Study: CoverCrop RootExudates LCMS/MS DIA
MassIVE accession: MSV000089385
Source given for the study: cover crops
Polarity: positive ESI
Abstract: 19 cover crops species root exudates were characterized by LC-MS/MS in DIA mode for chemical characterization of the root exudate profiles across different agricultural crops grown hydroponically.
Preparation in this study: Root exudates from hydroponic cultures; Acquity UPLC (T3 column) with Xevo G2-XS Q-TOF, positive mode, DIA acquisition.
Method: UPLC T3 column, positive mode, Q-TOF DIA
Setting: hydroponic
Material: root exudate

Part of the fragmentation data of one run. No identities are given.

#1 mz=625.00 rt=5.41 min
#mz	relative abundance
133.053	6
141.045	3
146.060	4
148.076	8
159.056	3
160.063	91
161.067	8
175.087	66
176.090	7
242.142	10
257.166	100
258.169	17

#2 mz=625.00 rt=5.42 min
#mz	relative abundance
133.053	6
146.060	4
148.076	7
160.063	93
161.066	9
175.087	69
176.091	7
242.142	9
257.165	100
258.169	18

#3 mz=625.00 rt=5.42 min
#mz	relative abundance
133.053	5
146.061	3
148.076	6
160.063	91
161.066	9
175.087	68
176.090	7
242.142	7
257.165	100
258.169	18

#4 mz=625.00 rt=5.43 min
#mz	relative abundance
133.053	4
148.076	5
149.024	3
160.064	83
161.066	8
175.087	66
176.091	7
207.066	3
242.142	6
257.165	100
258.169	16
265.108	3
363.142	3
479.153	5

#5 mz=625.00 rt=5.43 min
#mz	relative abundance
148.076	11
149.024	16
160.064	97
161.066	11
175.087	84
176.090	10
207.066	16
242.142	13
257.166	100
258.169	23
265.108	14
289.228	10
363.142	13
479.153	28

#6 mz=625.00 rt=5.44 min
#mz	relative abundance
149.024	23
160.064	63
175.087	59
207.066	24
229.049	12
257.166	100
258.169	17
265.108	21
289.228	15
363.143	17
479.154	45
480.158	10
494.271	10
595.165	10

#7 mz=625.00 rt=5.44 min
#mz	relative abundance
149.024	50
160.064	72
175.087	57
207.066	54
229.048	36
238.160	16
257.166	87
258.169	16
265.108	44
289.228	26
363.142	28
479.153	100
480.157	21
595.164	23

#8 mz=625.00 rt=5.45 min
#mz	relative abundance
149.024	45
160.064	37
175.087	27
207.066	52
229.048	47
238.159	14
240.175	17
257.165	40
265.108	39
289.228	21
363.142	29
479.153	100
480.157	21
595.164	18

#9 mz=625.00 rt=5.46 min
#mz	relative abundance
149.024	45
160.065	23
175.087	16
207.066	51
229.049	56
240.175	18
257.166	26
265.108	39
289.228	19
363.142	38
411.127	13
479.153	100
480.156	21
595.165	15

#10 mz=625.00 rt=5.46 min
#mz	relative abundance
149.024	46
160.066	19
175.087	12
207.066	53
229.049	66
238.159	12
240.175	15
257.165	19
265.108	36
289.228	16
363.142	48
411.127	13
479.153	100
480.157	22

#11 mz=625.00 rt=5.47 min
#mz	relative abundance
149.024	49
160.066	17
207.066	55
229.049	71
238.160	13
240.175	13
257.166	17
265.108	36
289.229	16
363.142	63
364.146	11
411.127	14
479.153	100
480.157	21

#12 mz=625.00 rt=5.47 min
#mz	relative abundance
149.024	50
160.065	16
207.066	56
229.049	74
238.159	12
257.165	16
265.108	35
289.228	25
363.142	70
364.146	13
411.127	13
435.127	11
479.153	100
480.157	20

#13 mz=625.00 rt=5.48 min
#mz	relative abundance
149.024	52
160.065	16
189.139	22
207.066	57
229.050	81
257.165	17
265.108	34
287.109	12
289.228	47
363.142	69
411.127	15
435.127	15
479.153	100
480.157	22

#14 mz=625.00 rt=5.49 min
#mz	relative abundance
107.061	20
149.024	52
189.139	40
207.066	58
207.148	17
229.052	83
265.108	30
287.110	16
289.228	83
290.232	17
363.142	61
435.127	21
479.153	100
480.157	21

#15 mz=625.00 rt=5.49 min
#mz	relative abundance
107.061	24
149.024	43
162.128	18
189.139	49
207.066	47
207.149	20
229.054	67
265.108	22
287.111	17
289.228	100
290.232	22
363.142	47
435.128	22
479.153	79

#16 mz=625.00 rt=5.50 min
#mz	relative abundance
107.061	25
149.024	35
162.128	18
189.139	50
207.066	37
207.149	21
229.055	51
265.108	17
287.111	15
289.228	100
290.231	22
363.142	38
435.126	20
479.153	63

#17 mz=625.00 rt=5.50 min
#mz	relative abundance
107.061	29
149.024	30
162.128	20
189.139	55
207.066	33
207.149	24
211.090	16
229.055	40
289.229	100
290.232	24
311.180	18
363.142	36
435.127	17
479.153	57

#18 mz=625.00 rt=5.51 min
#mz	relative abundance
107.061	29
149.024	29
162.128	21
189.139	58
207.066	31
207.149	25
229.056	36
265.108	15
289.229	100
290.232	25
311.179	16
363.142	37
435.127	15
479.153	56

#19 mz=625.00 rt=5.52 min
#mz	relative abundance
107.061	29
149.024	33
162.128	20
189.139	56
207.066	35
207.149	24
229.055	35
265.108	18
289.228	100
290.231	24
363.142	44
435.127	14
479.153	66
516.282	15

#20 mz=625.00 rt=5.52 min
#mz	relative abundance
107.061	24
149.024	45
162.128	18
189.139	48
207.066	45
207.149	21
229.054	40
265.108	28
289.228	100
290.231	20
363.142	66
479.153	92
480.157	19
516.283	16

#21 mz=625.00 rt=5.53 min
#mz	relative abundance
107.061	13
149.024	47
189.139	27
207.066	49
207.148	11
229.051	35
247.059	13
265.108	34
289.228	58
290.232	11
363.142	79
364.146	14
479.153	100
480.157	21

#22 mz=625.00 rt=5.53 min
#mz	relative abundance
149.024	46
157.050	9
189.056	8
189.139	11
207.066	50
229.050	31
247.059	13
265.108	40
289.228	25
305.100	11
363.142	78
364.145	14
479.153	100
480.156	21

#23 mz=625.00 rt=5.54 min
#mz	relative abundance
112.113	7
149.024	43
157.050	10
207.066	49
229.049	27
247.059	12
265.108	41
289.229	10
305.101	9
363.143	77
364.146	14
411.128	6
479.154	100
480.158	20

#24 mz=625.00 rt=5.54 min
#mz	relative abundance
149.024	46
157.050	9
189.057	8
207.066	50
229.048	30
247.058	11
265.108	45
266.111	7
305.100	9
363.142	65
364.145	12
479.153	100
480.157	21
564.362	9

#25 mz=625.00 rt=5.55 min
#mz	relative abundance
149.024	48
157.050	8
207.066	50
228.174	7
229.048	31
247.058	9
265.107	45
305.100	9
363.142	57
364.145	10
479.153	100
480.157	21
564.362	11
595.164	7

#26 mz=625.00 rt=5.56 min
#mz	relative abundance
149.024	47
157.050	8
189.056	7
207.066	47
228.174	8
229.048	28
265.108	44
305.100	10
363.142	44
364.146	8
479.153	100
480.157	21
564.363	10
595.164	7

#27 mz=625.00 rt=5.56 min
#mz	relative abundance
149.024	43
157.050	8
189.056	8
207.066	44
228.173	6
229.048	23
265.108	44
266.111	7
305.100	9
363.142	32
479.153	100
480.157	21
564.362	9
595.165	6

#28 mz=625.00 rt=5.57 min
#mz	relative abundance
104.050	7
117.059	6
149.024	40
157.050	7
189.056	8
207.066	42
229.048	19
265.108	48
266.111	8
305.100	9
363.142	24
479.153	100
480.156	21
564.363	7

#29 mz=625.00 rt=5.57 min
#mz	relative abundance
104.050	9
117.059	7
149.024	39
157.050	7
189.057	8
191.065	7
207.066	39
229.048	15
265.108	54
266.112	8
305.100	8
363.142	20
479.153	100
480.157	21

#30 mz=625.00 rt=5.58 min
#mz	relative abundance
104.050	10
117.058	8
149.024	38
189.056	9
191.065	10
207.066	42
229.048	13
265.108	55
266.112	8
273.143	8
305.100	8
363.142	19
479.153	100
480.156	21

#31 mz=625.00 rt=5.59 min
#mz	relative abundance
104.050	11
117.058	8
149.024	38
189.057	8
191.065	13
207.066	40
229.048	11
265.108	57
266.112	9
273.143	11
363.142	16
479.153	100
480.157	21
538.296	8

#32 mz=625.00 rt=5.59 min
#mz	relative abundance
104.050	9
149.024	41
189.056	9
191.065	14
207.066	42
229.048	12
240.175	10
265.108	58
273.143	11
363.142	16
403.100	8
479.153	100
480.157	21
538.296	15

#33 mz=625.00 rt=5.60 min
#mz	relative abundance
149.024	47
191.065	11
207.066	47
229.048	13
240.175	14
265.108	62
266.111	9
273.143	10
363.142	18
403.101	13
479.153	100
480.157	21
538.296	19
538.798	9

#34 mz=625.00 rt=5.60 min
#mz	relative abundance
149.024	50
157.050	9
189.056	9
207.066	49
229.048	14
238.159	8
240.175	16
265.108	65
266.111	10
363.142	20
403.101	15
479.153	100
480.157	21
538.297	15

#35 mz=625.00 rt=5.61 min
#mz	relative abundance
149.024	52
157.050	8
189.055	10
207.066	50
229.048	14
238.159	9
240.175	15
265.108	69
266.111	11
363.142	19
403.101	16
479.153	100
480.156	22
538.296	7

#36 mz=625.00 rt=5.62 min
#mz	relative abundance
121.029	6
149.024	51
157.050	6
189.055	11
207.066	50
229.048	13
238.159	9
240.175	12
265.108	72
266.111	11
363.142	16
403.100	14
479.153	100
480.156	23

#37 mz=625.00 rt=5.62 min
#mz	relative abundance
149.024	49
189.055	11
207.066	50
208.069	6
229.048	11
238.159	7
240.175	9
265.108	74
266.111	11
363.142	13
403.100	12
439.161	6
479.153	100
480.157	24

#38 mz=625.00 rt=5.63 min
#mz	relative abundance
149.024	46
189.055	11
207.066	48
208.069	6
229.048	9
240.175	7
247.097	6
265.108	75
266.111	12
363.142	11
403.100	10
439.161	7
479.153	100
480.157	24

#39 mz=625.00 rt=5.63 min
#mz	relative abundance
149.024	44
189.055	11
207.066	48
229.048	8
240.175	6
265.108	75
266.111	11
276.103	7
347.144	7
363.142	7
403.101	10
439.161	7
479.153	100
480.157	24

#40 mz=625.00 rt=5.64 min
#mz	relative abundance
149.024	40
157.050	6
189.055	10
207.066	45
229.048	7
240.175	6
265.108	73
266.111	11
276.103	9
347.143	10
403.101	10
439.161	6
479.153	100
480.156	23

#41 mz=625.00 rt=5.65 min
#mz	relative abundance
149.024	38
157.050	6
189.056	10
207.066	44
229.049	6
240.175	6
265.108	73
266.111	11
276.103	8
347.143	11
403.100	10
439.161	6
479.153	100
480.157	23

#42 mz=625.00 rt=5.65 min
#mz	relative abundance
149.024	37
157.050	6
189.055	10
207.065	43
208.068	5
240.175	6
265.108	74
266.111	11
347.143	7
403.100	10
439.161	7
479.153	100
480.156	23
564.362	6

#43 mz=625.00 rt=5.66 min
#mz	relative abundance
149.024	39
189.056	12
207.066	46
208.112	6
229.048	6
240.175	7
247.097	6
265.108	79
266.111	12
403.100	9
439.161	7
479.153	100
480.156	25
564.362	6

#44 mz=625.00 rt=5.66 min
#mz	relative abundance
149.024	40
189.056	12
207.066	46
208.112	8
222.129	8
229.048	6
240.176	7
247.097	6
265.108	77
266.111	12
403.101	7
439.161	7
479.153	100
480.157	25

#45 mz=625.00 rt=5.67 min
#mz	relative abundance
149.024	41
189.056	13
207.066	45
208.113	9
222.128	9
229.048	7
247.097	6
265.108	74
266.111	12
403.101	6
439.161	7
479.153	100
480.156	24
560.309	7

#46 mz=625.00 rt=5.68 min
#mz	relative abundance
149.024	44
189.056	13
207.066	47
208.113	8
222.129	9
229.048	7
265.108	72
266.111	11
439.162	7
469.112	8
479.154	100
480.157	24
537.196	7
560.309	8

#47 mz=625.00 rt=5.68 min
#mz	relative abundance
149.024	46
189.056	13
207.066	47
222.128	7
229.048	8
237.076	7
265.108	71
266.111	11
287.176	10
469.112	12
479.153	100
480.157	24
537.195	9
560.309	7

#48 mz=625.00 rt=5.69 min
#mz	relative abundance
149.024	46
175.051	7
189.056	12
207.066	45
237.076	9
257.129	9
265.108	70
266.111	10
287.176	16
439.161	7
469.111	17
479.154	100
480.157	23
537.195	12

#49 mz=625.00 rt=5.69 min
#mz	relative abundance
149.024	46
175.051	12
189.056	11
190.073	9
207.066	45
237.076	14
257.129	15
265.108	71
266.111	11
287.176	28
469.111	26
479.153	100
480.157	22
537.195	15

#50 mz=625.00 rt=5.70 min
#mz	relative abundance
149.024	49
175.051	18
190.074	15
193.050	14
205.098	13
207.066	47
237.077	21
257.129	21
265.108	74
287.176	42
469.111	39
479.153	100
480.157	22
537.195	19

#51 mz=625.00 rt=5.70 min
#mz	relative abundance
149.024	50
175.051	19
190.074	18
193.050	16
205.098	17
207.066	45
237.077	27
257.129	24
265.108	75
287.176	55
469.112	46
479.154	100
480.157	22
537.195	23

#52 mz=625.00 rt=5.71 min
#mz	relative abundance
149.024	45
175.051	16
190.074	19
205.098	19
207.066	43
237.077	24
240.176	16
257.129	19
265.108	72
287.176	56
469.112	42
479.154	100
480.157	22
537.195	27

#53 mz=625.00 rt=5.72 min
#mz	relative abundance
149.024	44
190.074	19
205.098	20
207.066	45
237.076	16
240.176	20
257.129	12
265.108	73
276.103	24
287.176	50
469.112	30
479.154	100
480.157	22
537.196	31

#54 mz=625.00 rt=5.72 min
#mz	relative abundance
149.024	42
189.057	11
190.074	14
205.098	14
207.066	45
240.176	20
265.108	71
266.111	11
276.103	37
287.177	36
469.112	14
479.154	100
480.157	22
537.196	30

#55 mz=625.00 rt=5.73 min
#mz	relative abundance
149.024	46
189.056	11
190.073	9
207.066	49
229.048	10
240.176	16
265.108	71
266.112	11
276.103	52
277.105	10
287.176	21
479.153	100
480.157	22
537.195	27

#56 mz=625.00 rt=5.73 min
#mz	relative abundance
149.024	52
189.056	11
207.066	52
229.049	15
240.175	14
265.108	71
266.111	11
276.103	57
277.105	11
287.177	11
435.127	7
479.153	100
480.157	22
537.195	25

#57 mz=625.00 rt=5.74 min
#mz	relative abundance
149.024	64
189.056	11
207.066	59
229.048	25
240.176	13
252.176	8
265.108	72
266.111	11
276.103	51
277.105	10
435.128	14
479.153	100
480.157	21
537.195	24

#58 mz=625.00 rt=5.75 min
#mz	relative abundance
149.024	84
189.056	12
207.066	70
229.048	42
240.175	16
265.108	77
266.111	11
276.103	38
405.116	12
435.127	27
479.154	100
480.157	22
537.195	27
582.323	15

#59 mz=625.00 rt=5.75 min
#mz	relative abundance
108.045	17
149.024	100
166.051	16
207.066	83
229.048	64
240.175	19
265.108	72
276.103	20
405.116	15
435.127	46
479.153	92
480.158	20
537.195	29
582.323	17

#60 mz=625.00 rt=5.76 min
#mz	relative abundance
108.045	25
121.029	13
149.024	100
166.051	20
207.066	82
229.048	91
240.175	22
265.108	61
405.116	13
435.127	64
436.131	12
479.154	75
480.158	17
537.194	29

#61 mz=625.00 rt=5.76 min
#mz	relative abundance
108.045	27
149.024	88
166.050	15
171.006	14
207.066	71
229.048	100
240.175	19
256.158	14
265.108	43
279.207	12
435.127	74
436.130	15
479.154	53
537.195	24

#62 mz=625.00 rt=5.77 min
#mz	relative abundance
108.045	25
149.024	69
171.006	14
207.066	65
229.048	100
230.051	12
240.175	17
256.158	14
265.108	33
279.207	14
435.127	76
436.130	14
479.154	39
537.195	19

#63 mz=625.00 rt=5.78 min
#mz	relative abundance
108.045	19
149.024	60
171.006	14
207.066	60
229.048	100
230.052	13
240.176	15
256.158	11
265.108	27
279.207	13
435.127	77
436.131	15
479.154	30
537.195	16

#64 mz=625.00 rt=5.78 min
#mz	relative abundance
108.045	12
149.024	56
171.006	14
207.066	57
229.048	100
230.052	12
240.176	14
252.176	8
265.108	21
279.208	10
435.127	77
436.131	15
479.154	22
537.195	14

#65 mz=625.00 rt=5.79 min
#mz	relative abundance
108.045	7
149.024	54
171.006	14
207.066	56
229.048	100
230.052	12
240.175	13
252.175	7
265.108	18
435.127	77
436.131	15
447.127	8
479.155	16
537.195	15

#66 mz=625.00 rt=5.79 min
#mz	relative abundance
149.024	58
171.006	14
207.066	59
221.128	10
229.048	100
230.052	12
240.175	13
265.108	18
303.208	15
435.127	76
436.131	15
447.128	11
479.156	12
537.195	17

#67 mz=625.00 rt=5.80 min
#mz	relative abundance
121.034	15
149.024	78
207.066	72
221.129	35
222.130	14
229.048	100
240.175	17
244.206	14
265.108	25
303.208	58
435.127	72
436.130	13
447.127	17
537.195	24

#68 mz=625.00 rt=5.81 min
#mz	relative abundance
121.036	18
139.050	18
149.024	66
207.066	57
221.129	60
222.130	28
229.048	50
240.175	17
265.108	25
303.207	100
304.211	20
435.127	36
513.137	18
537.195	19

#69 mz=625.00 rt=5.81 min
#mz	relative abundance
121.037	16
139.050	19
149.024	48
207.066	36
221.129	61
222.129	34
229.048	23
240.175	14
265.108	20
303.207	100
304.211	19
435.128	15
479.155	13
513.137	17

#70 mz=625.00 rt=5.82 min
#mz	relative abundance
121.037	16
139.051	19
149.024	45
207.066	34
221.129	60
222.129	41
229.048	24
240.175	13
265.107	21
303.207	100
304.211	20
435.128	16
479.154	18
513.137	21

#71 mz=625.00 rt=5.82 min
#mz	relative abundance
121.036	16
139.051	17
149.024	54
207.066	46
221.129	58
222.129	46
229.049	45
240.175	14
265.108	28
303.208	100
304.211	18
435.127	32
479.154	30
513.137	32

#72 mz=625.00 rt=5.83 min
#mz	relative abundance
121.035	19
139.050	17
149.024	84
207.066	74
221.129	54
222.129	50
229.048	100
240.175	19
265.107	46
303.207	93
304.211	18
435.127	74
479.153	56
513.137	49

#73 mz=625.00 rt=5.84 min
#mz	relative abundance
149.024	65
171.006	14
207.066	65
221.129	22
222.129	22
229.048	100
230.052	12
240.175	15
265.108	37
303.207	36
435.127	75
436.130	14
479.153	45
513.137	30

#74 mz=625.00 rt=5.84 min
#mz	relative abundance
149.024	62
171.006	14
207.066	60
222.129	10
229.048	100
230.052	12
240.175	14
244.207	9
265.108	32
303.208	15
435.127	74
436.131	14
479.153	40
513.138	19

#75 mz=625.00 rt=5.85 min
#mz	relative abundance
121.030	9
149.024	64
171.006	14
207.066	62
229.048	100
230.052	12
240.175	14
244.207	9
265.108	33
435.127	73
436.131	14
479.153	40
480.156	8
513.138	13

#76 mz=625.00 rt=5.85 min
#mz	relative abundance
121.029	11
149.024	73
171.006	14
207.066	68
229.048	100
230.052	11
240.175	16
265.108	38
363.141	15
435.127	70
436.130	13
479.153	46
480.157	10
537.194	10

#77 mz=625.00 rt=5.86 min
#mz	relative abundance
121.029	14
149.024	94
171.006	14
207.066	78
229.048	100
240.175	18
252.175	13
265.108	52
363.141	25
403.101	15
435.127	63
461.142	14
479.153	59
537.195	13

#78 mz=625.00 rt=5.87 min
#mz	relative abundance
121.029	16
149.024	100
207.066	76
229.048	70
240.175	15
252.176	13
265.108	60
363.141	31
403.101	24
435.127	38
461.143	20
479.153	68
480.157	15
537.195	15

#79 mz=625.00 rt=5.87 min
#mz	relative abundance
121.029	18
149.024	100
189.058	12
207.066	71
229.048	48
240.175	14
265.108	64
363.141	30
403.101	31
435.127	15
461.142	22
479.153	74
480.156	15
537.195	15

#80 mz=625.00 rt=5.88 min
#mz	relative abundance
121.029	18
149.024	100
189.057	11
207.066	67
229.048	40
240.175	16
265.108	60
363.142	29
403.101	42
461.143	21
479.153	72
480.157	15
519.277	12
537.195	15

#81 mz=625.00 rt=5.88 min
#mz	relative abundance
121.029	18
149.024	100
189.056	10
207.066	67
229.048	40
240.175	19
265.108	50
363.142	28
403.100	51
461.142	17
479.153	61
480.156	13
519.278	11
537.194	14

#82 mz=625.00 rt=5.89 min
#mz	relative abundance
121.029	18
149.024	100
189.056	10
207.066	69
229.048	41
240.176	23
265.108	44
363.142	27
403.101	56
404.105	10
461.143	15
479.154	51
480.158	11
537.195	14

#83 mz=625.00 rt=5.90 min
#mz	relative abundance
90.967	14
121.029	17
149.024	100
207.066	73
229.048	47
240.175	23
265.107	42
348.254	12
363.142	23
403.100	64
404.104	11
461.143	15
479.153	48
537.195	13

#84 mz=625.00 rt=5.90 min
#mz	relative abundance
90.967	14
121.029	17
149.024	100
171.006	10
207.066	77
229.048	52
240.175	20
265.108	40
363.142	15
403.100	74
404.104	14
461.143	15
479.153	45
537.195	14

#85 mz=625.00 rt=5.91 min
#mz	relative abundance
90.967	9
121.029	17
149.024	100
171.006	11
207.066	75
208.069	9
229.048	58
240.175	16
265.108	35
403.100	85
404.104	16
461.143	16
479.153	39
537.194	13

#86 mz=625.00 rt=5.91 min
#mz	relative abundance
121.029	18
149.024	100
150.027	8
171.006	11
207.066	70
208.069	8
229.048	58
240.175	11
265.108	28
403.100	90
404.104	16
461.142	15
479.152	27
537.194	11

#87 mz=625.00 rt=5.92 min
#mz	relative abundance
121.029	18
149.024	100
150.027	9
171.006	12
207.066	69
208.069	8
229.048	60
240.175	10
265.108	22
403.100	91
404.104	17
461.142	14
479.153	21
537.195	11

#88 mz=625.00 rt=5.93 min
#mz	relative abundance
121.029	19
149.024	100
150.027	8
171.006	11
207.066	67
208.069	8
229.048	59
240.175	9
265.108	20
403.100	92
404.104	17
461.143	13
479.153	15
537.195	12

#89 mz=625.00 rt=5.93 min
#mz	relative abundance
121.029	19
149.024	100
171.006	11
207.066	66
229.048	54
240.175	10
265.108	19
317.184	13
403.100	87
404.104	15
461.143	12
479.153	13
537.195	13
557.164	14

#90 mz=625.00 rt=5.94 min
#mz	relative abundance
121.029	17
149.024	100
207.066	65
229.048	51
240.175	13
265.107	21
317.184	22
363.142	13
403.100	79
404.104	14
461.143	12
479.153	14
537.194	15
557.164	24

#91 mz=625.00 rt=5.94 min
#mz	relative abundance
121.029	18
149.024	100
207.066	69
229.048	50
240.175	15
244.206	11
265.108	24
317.184	28
363.142	16
403.100	73
404.104	13
479.153	17
537.195	17
557.164	42
